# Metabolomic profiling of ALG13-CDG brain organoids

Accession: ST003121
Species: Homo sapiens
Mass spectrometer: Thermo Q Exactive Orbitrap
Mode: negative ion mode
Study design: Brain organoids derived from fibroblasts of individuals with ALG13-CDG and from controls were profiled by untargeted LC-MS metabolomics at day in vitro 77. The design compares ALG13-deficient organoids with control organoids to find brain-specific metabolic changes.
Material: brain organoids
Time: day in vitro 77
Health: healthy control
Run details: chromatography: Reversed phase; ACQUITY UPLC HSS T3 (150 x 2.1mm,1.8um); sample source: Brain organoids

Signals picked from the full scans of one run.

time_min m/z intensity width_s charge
26.20 345.275 1.9e6 22 1
26.21 395.255 7.7e5 12 -
26.22 303.228 6.1e5 16 -
26.24 296.132 1.2e6 16 -
26.24 493.365 6.6e5 13 -
26.25 326.233 1.4e7 14 1
26.25 266.212 6.0e6 13 1
26.25 140.108 2.4e6 16 -
26.25 355.223 8.7e5 41 -
26.25 302.189 7.3e5 12 -
26.25 509.397 5.7e5 9 -
26.26 142.124 5.0e6 13 1
26.26 582.486 6.0e5 8 -
26.27 282.207 1.4e7 25 1
26.27 242.176 6.6e6 12 -
26.27 256.192 2.2e6 25 1
26.27 324.178 1.1e6 9 -
26.27 194.155 1.0e6 14 -
26.27 224.075 7.1e5 17 -
26.27 383.254 4.8e6 16 1
26.28 416.022 2.5e6 12 1
26.28 279.207 1.6e6 17 -
26.28 250.145 1.5e6 16 -
26.28 318.228 8.6e5 22 -
26.28 100.077 8.2e5 61 -
26.29 286.202 1.7e6 25 -
26.29 315.192 9.5e5 13 -
26.29 220.147 5.9e5 10 -
26.30 236.105 1.5e6 10 -
26.31 323.233 3.1e6 19 1
26.31 326.197 1.6e6 123 1
26.31 221.155 1.1e6 11 -
26.31 223.145 9.5e5 21 -
26.33 254.176 4.2e6 26 1
26.33 239.165 9.2e5 14 -
26.34 264.160 8.3e5 16 -
26.35 372.238 1.7e6 29 1
26.36 315.228 9.4e5 14 -
26.37 309.170 1.3e6 10 1
26.38 363.228 9.3e5 16 1
26.39 312.290 8.4e6 14 1
26.40 283.239 4.3e6 16 1
26.41 369.239 3.2e6 14 1
26.43 319.215 1.5e6 13 -
26.46 239.129 3.4e6 11 1
26.46 395.328 1.5e6 10 1
26.46 262.181 1.3e6 15 -
26.46 240.197 7.9e5 12 -
26.46 427.281 7.1e5 23 -
26.46 195.139 6.5e5 12 -
26.46 174.114 5.9e5 296 -
26.48 337.053 6.2e5 7 -
26.50 339.301 7.6e6 16 1
26.50 375.278 1.5e6 14 1
26.50 385.306 1.1e6 16 1
26.50 198.114 9.1e5 22 -
26.50 407.255 5.6e5 9 -
26.51 238.217 7.5e5 10 -
26.51 278.176 2.8e6 13 1
26.51 401.338 1.4e6 16 -
26.51 566.455 7.6e5 14 1
26.52 227.176 3.5e6 12 1
26.52 412.270 7.1e5 16 -
26.53 183.187 2.9e6 11 1
26.54 234.150 1.4e6 14 -
26.54 154.087 1.3e6 142 -
26.54 496.339 1.2e6 9 1
26.54 370.223 9.1e5 43 -
26.54 181.171 7.4e5 10 -
26.54 305.163 6.0e5 12 -
26.55 342.228 1.6e7 23 1
26.55 269.187 8.5e6 13 1
26.55 340.212 6.2e6 60 1
26.55 344.243 5.8e6 18 1
26.55 329.207 1.5e6 13 1
26.55 509.360 1.1e6 22 -
26.56 199.145 8.2e6 13 1
26.56 216.160 2.3e6 12 1
26.57 236.129 1.6e6 17 -
26.57 316.168 6.5e5 14 -
26.58 318.183 1.2e6 24 -
26.59 325.201 1.8e6 13 1
26.59 320.222 1.2e6 20 1
26.59 279.136 5.6e5 10 -
26.60 256.228 1.1e6 11 -
26.60 356.243 8.4e5 24 -
26.61 316.249 2.1e6 13 1
26.62 702.517 2.1e6 10 1
26.63 276.160 1.0e7 11 1
26.63 192.139 2.1e6 16 1
26.63 241.192 5.8e5 15 -
26.64 575.418 3.0e6 14 1
26.64 697.538 3.0e6 10 1
26.64 294.170 2.0e6 26 1
26.64 384.242 1.3e6 11 -
26.64 480.217 1.1e6 14 -
26.64 629.465 7.4e5 12 -
26.64 436.282 7.0e5 13 -
26.65 347.233 7.2e5 30 -
26.66 259.137 2.8e6 12 1
26.69 319.202 6.1e5 10 -
26.70 236.165 7.1e5 48 -
26.71 373.270 1.3e6 18 1
26.73 326.233 1.1e7 16 1
26.73 266.212 8.2e6 14 1
26.73 300.217 2.2e6 22 1
26.73 140.108 1.8e6 14 -
26.73 302.189 9.0e5 15 -
26.73 493.365 5.6e5 16 -
26.74 409.270 8.2e5 17 1
26.74 655.480 5.4e5 7 -
26.74 380.244 6.9e5 18 -
26.75 306.207 8.0e6 11 1
26.75 256.192 3.1e6 12 1
26.75 317.199 1.4e6 13 1
26.76 281.223 1.4e7 14 1
26.76 128.108 2.9e6 17 1
26.76 327.228 1.6e6 15 1
26.76 169.048 1.1e6 253 -
26.76 508.376 6.3e5 16 -
26.77 312.290 1.2e7 16 -
26.77 212.165 9.3e6 14 1
26.79 342.300 5.0e6 13 1
26.79 358.222 2.8e6 21 1
26.80 313.293 2.4e6 14 1
26.80 356.207 1.8e6 16 1
26.80 374.218 9.4e5 13 -
26.80 360.238 6.9e5 37 -
26.82 313.213 4.2e6 13 1
26.82 257.187 8.5e5 13 -
26.84 373.234 9.0e5 13 -
26.87 393.348 6.8e6 17 1
26.87 325.249 5.1e6 15 -
26.87 413.302 3.4e6 24 -
26.87 115.076 1.7e6 14 -
26.87 423.322 7.1e5 20 -
26.88 295.238 1.3e6 17 1
26.88 301.205 1.3e6 12 1
26.89 453.370 9.5e6 18 1
26.89 439.354 8.5e5 40 1
26.89 260.186 7.5e5 32 -
26.90 395.291 4.3e6 34 1
26.90 429.325 7.8e5 11 1
26.90 291.200 5.5e5 14 -
26.91 337.285 2.2e6 16 -
26.91 200.166 1.1e6 40 -
26.91 326.252 9.8e5 14 -
26.91 311.233 9.1e5 27 -
26.92 324.217 1.3e6 27 1
26.92 357.275 1.3e6 16 1
26.93 290.197 3.7e6 13 -
26.94 397.307 2.3e6 16 1
26.94 275.186 1.6e6 19 1
26.94 125.097 1.2e6 28 -
26.95 265.181 1.1e6 17 -
26.96 666.470 6.1e5 11 -
26.97 467.186 2.9e6 11 1
26.97 757.508 9.8e5 8 1
26.97 716.532 8.3e5 12 1
26.98 735.527 8.2e6 7 1
26.98 87.044 5.5e6 10 -
26.98 128.108 3.0e6 3 -
26.98 636.459 8.9e5 9 1
26.98 463.248 6.0e5 11 -
26.99 75.009 1.9e6 2 -
26.99 258.207 6.8e5 3 -
27.01 449.263 3.7e6 11 1
27.01 677.485 1.5e6 9 1
27.01 717.516 9.9e5 10 1
27.01 594.413 7.9e5 13 -
27.01 650.475 7.6e5 11 1
27.01 403.237 5.6e5 11 -
27.02 309.218 4.2e6 13 1
27.02 369.239 2.8e6 13 1
27.02 367.248 1.5e6 9 -
27.02 332.270 8.7e5 13 -
27.03 293.187 2.1e6 10 1
27.03 315.228 1.9e6 11 1
27.05 663.470 6.3e5 8 -
27.06 367.273 9.2e5 9 -
27.06 239.126 7.4e5 11 -
27.07 295.202 4.9e6 14 -
27.07 220.134 9.1e5 14 -
27.07 355.223 8.7e5 28 -
27.07 481.348 7.5e5 16 -
27.08 414.305 8.0e5 23 -
27.08 285.218 7.3e5 33 -
27.09 263.213 3.3e6 14 1
27.10 480.345 2.3e6 17 -
27.10 296.205 7.5e5 15 -
27.11 367.272 9.5e5 4 -
27.11 246.190 8.9e5 18 -
27.11 169.087 8.5e5 14 -
27.11 394.260 6.6e5 21 -
27.13 237.137 2.3e6 13 -
27.13 399.286 1.2e6 17 1
27.13 366.301 1.0e6 14 -
27.13 339.264 6.2e5 17 -
27.14 278.176 8.0e6 11 1
27.14 252.197 1.2e6 15 -
27.15 245.187 6.6e6 20 -
27.15 212.202 8.1e5 10 -
27.16 349.249 1.3e7 17 1
27.16 305.208 1.9e6 20 1
27.17 168.103 5.8e5 25 -
27.18 334.238 7.3e6 11 1
27.18 293.223 9.2e5 18 -
27.18 386.327 9.1e5 11 -
27.19 447.134 3.0e6 10 1
27.19 653.620 1.5e6 7 1
27.19 385.226 7.6e5 12 -
27.19 485.433 7.0e5 11 -
27.19 422.294 6.1e5 11 -
27.19 354.228 4.5e6 18 1
27.19 435.286 3.0e6 10 1
27.19 408.309 2.5e6 11 1
27.20 251.152 2.9e6 11 1
27.20 73.030 2.6e6 36 -
27.21 386.254 1.9e6 35 -
27.21 326.316 5.7e5 9 -
27.23 316.212 1.1e6 15 -
27.23 169.123 1.0e6 19 -
27.23 325.158 9.4e5 9 -
27.24 329.244 3.9e6 10 1
27.24 666.615 1.5e6 9 1
27.24 323.186 1.3e6 12 1
27.24 227.213 1.1e6 9 -
27.24 213.197 6.3e5 14 -
27.25 364.260 7.5e5 10 -
27.26 385.306 1.2e6 20 1
27.26 426.322 7.4e5 13 -
27.27 375.278 4.5e6 14 1
27.27 252.160 2.0e6 20 -
27.28 238.181 1.6e6 14 1
27.28 410.254 7.0e5 59 -
27.30 190.124 9.2e5 14 -
27.30 267.207 5.7e5 14 -
27.31 234.150 8.8e5 16 -
27.32 609.522 1.4e6 8 1
27.34 328.212 4.9e6 14 1
27.34 318.183 2.6e6 13 1
27.34 495.344 5.6e5 16 -
27.35 270.207 4.7e6 20 1
27.35 330.228 3.4e6 27 1
27.35 283.110 1.1e6 9 -
27.35 225.169 8.5e5 11 -
27.37 509.360 2.5e6 14 -
27.37 339.301 2.4e6 21 -
27.38 299.233 3.3e6 15 1
27.38 570.486 1.6e6 9 1
27.38 389.301 6.0e5 10 -
27.39 312.179 3.0e6 11 1
27.39 126.129 2.6e6 11 -
27.39 226.181 7.5e5 36 -
27.39 396.323 6.5e5 14 -
27.39 501.391 5.5e5 7 -
27.40 513.391 3.3e6 9 1
27.40 499.375 8.7e5 9 -
27.40 329.208 8.3e5 13 -
27.42 510.364 7.3e5 14 -
27.43 314.197 1.4e6 18 -
27.43 394.332 5.5e5 12 -
27.44 362.280 1.4e6 12 -
27.46 222.150 1.3e6 39 -
27.46 285.116 6.0e5 9 -
27.47 290.176 1.4e6 11 1
27.48 328.249 1.7e6 18 -
27.48 250.181 9.1e5 20 -
27.50 314.233 2.1e6 14 1
27.51 254.212 1.7e6 13 1
27.53 193.123 3.7e6 14 -
27.54 206.155 1.2e7 13 1
27.55 348.217 1.1e6 12 1
27.56 337.285 4.0e6 14 1
27.56 313.249 1.2e6 12 -
27.57 300.217 1.3e6 14 1
27.58 381.275 9.2e6 10 1
27.58 297.218 3.0e6 21 1
27.58 344.262 7.4e5 15 -
27.59 292.191 2.4e6 10 1
27.59 317.199 1.5e6 11 -
27.60 341.243 1.6e7 12 1
27.60 508.376 1.0e6 10 1
27.60 287.222 9.4e5 14 -
27.61 281.223 8.4e6 12 1
27.62 315.228 9.1e5 13 -
27.63 277.180 2.5e6 10 1
27.63 321.254 1.2e6 10 1
27.64 294.207 1.7e6 12 1
27.64 327.228 1.1e6 14 -
27.67 394.259 2.7e6 14 1
27.67 316.249 1.7e6 14 1
27.67 293.187 7.0e5 16 -
27.67 421.270 6.5e5 13 -
27.68 408.309 1.1e6 13 -
27.69 437.338 1.4e6 14 1
27.69 283.191 7.5e5 12 -
27.70 279.207 9.9e5 18 -
27.71 564.439 9.5e5 6 1
27.72 565.423 2.0e6 7 1
27.72 614.482 5.6e5 11 1
27.73 212.165 2.6e6 16 1
27.73 364.209 2.0e6 12 -
27.74 248.080 2.3e6 14 -
27.76 192.139 7.8e6 14 1
27.76 338.233 5.2e6 13 1
27.76 172.134 2.1e6 12 -
27.76 337.249 2.1e6 15 1
27.76 279.244 2.1e6 13 1
27.76 277.144 1.8e6 36 1
27.77 73.030 2.6e6 321 -
27.77 272.223 2.6e6 14 -
27.77 256.228 1.3e6 17 1
27.77 268.155 6.2e5 15 -
27.78 409.343 1.1e7 12 1
27.78 497.167 3.5e6 14 -
27.78 358.259 2.5e6 13 1
27.78 519.150 5.5e5 14 -
27.79 698.376 9.4e5 14 1
27.80 332.186 1.4e6 17 -
27.81 498.171 8.8e5 14 -
27.81 250.145 8.4e5 16 -
27.82 249.153 1.1e6 17 -
27.82 373.270 7.4e5 17 -
27.83 295.238 1.1e6 20 -
27.83 371.327 6.8e5 17 -
27.83 307.202 6.5e5 11 -
27.84 397.270 9.0e5 54 -
27.86 288.218 6.8e5 11 -
27.86 294.218 5.4e5 15 -
27.90 366.264 5.4e5 12 -
27.91 427.318 8.1e5 31 1
27.91 335.270 8.9e5 56 -
27.91 484.412 7.3e5 13 1
27.92 294.243 8.0e5 12 -
27.92 445.200 5.7e5 10 -
27.93 395.291 3.0e6 21 1
27.93 437.302 1.1e6 20 -
27.97 130.944 1.7e7 10 -
27.98 308.223 2.5e6 12 1
27.98 379.259 5.9e5 42 -
28.00 383.327 9.3e5 13 -
28.00 428.313 9.2e5 17 1
28.01 103.040 5.7e6 16 -
28.01 283.239 2.8e6 13 1
28.02 343.259 5.0e6 13 1
28.02 396.275 1.4e6 25 -
28.03 323.233 3.5e6 11 1
28.03 383.254 2.2e6 12 1
28.05 353.280 2.0e6 17 1
28.05 259.181 1.2e6 10 -
28.06 263.212 6.3e6 11 1
28.06 413.302 2.9e6 17 1
28.06 359.254 2.4e6 15 1
28.06 357.238 1.5e6 14 -
28.07 262.181 1.0e6 25 -
28.08 338.233 7.4e6 11 1
28.08 355.259 2.6e6 26 1
28.08 249.149 1.7e6 10 1
28.09 311.270 1.2e6 14 -
28.09 207.150 6.9e5 21 -
28.10 171.139 7.2e6 13 -
28.10 320.222 1.4e6 33 -
28.10 479.313 9.6e5 22 1
28.10 327.228 7.6e5 13 -
28.11 281.223 1.4e7 11 1
28.11 341.243 1.3e7 10 1
28.11 142.124 1.2e7 3 -
28.11 317.199 1.2e6 9 -
28.12 253.200 1.0e6 11 -
28.13 383.291 6.5e5 20 -
28.14 583.433 6.9e5 5 1
28.15 252.197 6.4e6 13 -
28.15 330.228 3.4e6 15 1
28.15 384.238 1.0e6 14 -
28.15 172.142 6.9e5 14 -
28.15 139.076 1.1e7 11 1
28.15 328.212 9.1e6 14 1
28.15 318.183 8.7e6 11 1
28.15 299.233 5.5e6 13 1
28.15 509.360 5.1e6 13 1
28.15 565.423 2.4e6 6 1
28.15 183.139 2.3e6 11 1
28.15 370.223 2.0e6 13 1
28.15 370.259 1.3e6 16 1
28.15 140.108 1.2e6 14 -
28.15 126.092 9.8e5 11 -
28.15 386.254 9.3e5 14 -
28.15 111.082 8.8e5 13 -
28.15 398.254 7.4e5 15 -
28.15 437.338 5.7e5 12 -
28.15 295.137 5.4e5 15 -
28.16 283.204 6.8e5 10 -
28.17 75.009 1.7e6 2 -
28.17 372.238 1.1e6 16 -
28.17 244.191 5.6e5 12 -
28.19 328.248 7.6e6 13 1
28.19 282.200 1.3e6 7 -
28.19 368.243 1.3e6 72 1
28.22 409.307 1.0e7 10 1
